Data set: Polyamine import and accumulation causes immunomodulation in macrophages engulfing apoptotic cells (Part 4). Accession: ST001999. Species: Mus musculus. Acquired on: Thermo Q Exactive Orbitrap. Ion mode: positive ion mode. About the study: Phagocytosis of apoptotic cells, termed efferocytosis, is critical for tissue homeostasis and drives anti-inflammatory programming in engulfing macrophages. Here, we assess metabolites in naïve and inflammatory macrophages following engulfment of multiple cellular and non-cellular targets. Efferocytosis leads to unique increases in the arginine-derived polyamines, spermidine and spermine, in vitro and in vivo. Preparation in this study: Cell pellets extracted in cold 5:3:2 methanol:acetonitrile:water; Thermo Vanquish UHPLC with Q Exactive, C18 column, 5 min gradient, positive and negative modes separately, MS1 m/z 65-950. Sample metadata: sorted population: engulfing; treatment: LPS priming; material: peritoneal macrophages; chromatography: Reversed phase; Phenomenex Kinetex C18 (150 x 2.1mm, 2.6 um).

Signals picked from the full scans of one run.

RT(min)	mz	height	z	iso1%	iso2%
0.50	153.138	5.4e4	-	-	-
0.50	97.065	4.8e4	-	-	-
0.50	141.102	4.9e4	-	-	-
0.50	137.082	4.8e4	-	-	-
0.51	158.154	5.6e4	-	-	-
0.51	156.066	4.5e4	-	-	-
0.52	81.521	1.1e6	-	-	-
0.52	226.011	6.0e4	-	-	-
0.52	171.034	5.3e4	-	-	-
0.52	197.117	5.0e4	-	-	-
0.52	85.060	4.2e4	-	-	-
0.52	120.024	1.7e5	-	-	-
0.52	154.086	5.0e4	-	-	-
0.52	192.138	4.3e4	-	-	-
0.52	173.081	3.8e4	-	-	-
0.53	76.042	4.7e4	-	-	-
0.54	193.989	6.3e4	-	-	-
0.54	156.138	5.8e4	-	-	-
0.54	115.039	5.4e4	-	-	-
0.54	175.108	4.6e4	-	-	-
0.54	114.074	9.4e4	-	-	-
0.54	170.081	5.9e4	-	-	-
0.54	119.086	4.8e4	-	-	-
0.55	138.480	1.3e5	-	-	-
0.55	137.082	5.8e4	-	-	-
0.56	111.044	5.1e4	-	-	-
0.56	125.530	1.7e5	-	-	-
0.56	116.524	1.3e5	-	-	-
0.57	90.009	2.8e5	-	-	-
0.57	170.961	2.1e5	-	-	-
0.58	170.985	1.4e6	-	-	-
0.58	328.914	1.4e6	-	-	-
0.58	77.999	1.4e6	-	-	-
0.58	94.546	1.3e6	-	-	-
0.58	139.963	1.2e6	-	-	-
0.58	138.995	1.2e6	-	-	-
0.58	115.017	1.2e6	-	-	-
0.58	200.995	1.0e6	-	-	-
0.58	157.974	8.5e5	-	-	-
0.58	192.979	8.5e5	-	-	-
0.58	99.013	7.4e5	-	-	-
0.58	87.005	6.7e5	-	-	-
0.58	196.016	6.5e5	-	-	-
0.58	149.940	6.4e5	-	-	-
0.58	72.938	6.2e5	-	-	-
0.58	155.990	5.4e5	-	-	-
0.58	213.982	5.1e5	-	-	-
0.58	142.959	4.3e5	-	-	-
0.58	88.510	4.0e5	-	-	-
0.58	305.899	3.7e5	-	-	-
0.58	103.510	3.6e5	-	-	-
0.58	318.886	3.4e5	-	-	-
0.58	188.000	3.3e5	-	-	-
0.58	91.025	3.0e5	-	-	-
0.58	109.524	2.7e5	-	-	-
0.58	132.975	2.6e5	-	-	-
0.58	90.948	2.5e5	-	-	-
0.58	118.943	2.3e5	-	-	-
0.58	96.961	2.3e5	-	-	-
0.58	302.913	2.1e5	-	-	-
0.58	107.518	2.0e5	-	-	-
0.58	326.919	2.0e5	-	-	-
0.58	197.000	1.9e5	-	-	-
0.58	151.937	1.7e5	-	-	-
0.58	107.529	1.7e5	-	-	-
0.58	113.007	1.7e5	-	-	-
0.58	380.929	1.7e5	-	-	-
0.58	215.979	1.7e5	-	-	-
0.58	234.956	1.6e5	-	-	-
0.58	119.025	1.6e5	-	-	-
0.58	79.520	1.6e5	-	-	-
0.58	246.861	1.6e5	-	-	-
0.58	267.042	1.5e5	-	-	-
0.58	396.902	1.4e5	-	-	-
0.58	91.524	1.4e5	-	-	-
0.58	202.974	1.4e5	-	-	-
0.58	133.927	1.4e5	-	-	-
0.58	169.990	1.4e5	-	-	-
0.58	168.010	1.1e5	-	-	-
0.58	90.008	9.8e4	-	-	-
0.58	135.530	9.5e4	-	-	-
0.58	312.942	9.4e5	-	-	-
0.58	129.979	8.3e5	-	-	-
0.58	114.964	7.8e5	-	-	-
0.58	84.960	7.1e5	-	-	-
0.58	102.971	6.6e5	-	-	-
0.58	224.011	6.2e5	-	-	-
0.58	181.988	5.8e5	-	-	-
0.58	235.000	5.8e5	-	-	-
0.58	100.033	5.5e5	-	-	-
0.58	109.522	5.3e5	-	-	-
0.58	68.994	5.2e5	-	-	-
0.58	92.523	5.0e5	-	-	-
0.58	120.981	4.4e5	-	-	-
0.58	162.007	3.6e5	-	-	-
0.58	289.926	3.6e5	-	-	-
0.58	95.523	3.6e5	-	-	-
0.58	171.005	3.6e5	-	-	-
0.58	112.967	3.6e5	-	-	-
0.58	255.944	3.4e5	-	-	-
